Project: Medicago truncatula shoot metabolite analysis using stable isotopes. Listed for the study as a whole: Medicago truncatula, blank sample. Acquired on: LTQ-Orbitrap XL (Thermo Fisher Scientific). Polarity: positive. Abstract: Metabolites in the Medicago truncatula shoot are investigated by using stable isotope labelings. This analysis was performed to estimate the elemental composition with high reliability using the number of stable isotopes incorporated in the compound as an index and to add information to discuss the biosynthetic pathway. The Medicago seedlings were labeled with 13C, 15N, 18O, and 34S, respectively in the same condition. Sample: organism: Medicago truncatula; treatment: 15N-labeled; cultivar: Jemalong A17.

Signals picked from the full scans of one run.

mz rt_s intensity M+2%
311.069 1440 1.3e5 -
375.051 1440 1.3e5 -
598.216 1440 1.2e5 -
194.545 1440 1.2e5 -
186.038 1440 1.1e5 -
582.185 1440 1.1e5 -
456.245 1442 5.9e5 -
393.176 1442 3.1e5 -
411.187 1442 2.1e5 -
163.133 1442 1.8e5 -
241.204 1442 1.5e5 -
108.356 1442 1.2e5 -
490.229 1444 6.8e5 -
473.203 1444 4.0e5 -
371.207 1444 3.8e5 -
207.138 1444 3.4e5 -
186.957 1444 2.4e5 -
507.080 1444 2.1e5 -
495.185 1444 2.1e5 -
172.133 1444 2.0e5 -
158.962 1444 1.9e5 -
225.149 1444 1.7e5 -
217.191 1444 1.4e5 -
492.075 1446 1.7e5 -
961.226 1448 4.1e5 13
289.107 1448 1.4e5 -
607.333 1448 1.4e5 -
477.140 1448 1.3e5 -
931.216 1450 2.0e5 -
608.292 1450 1.9e5 -
492.245 1452 2.6e5 -
209.154 1452 2.6e5 -
410.203 1452 2.0e5 -
363.166 1452 1.1e5 -
458.239 1455 7.2e5 -
319.103 1455 2.8e5 -
373.223 1455 2.4e5 -
505.135 1455 1.6e5 -
723.288 1455 1.4e5 -
446.203 1455 1.2e5 -
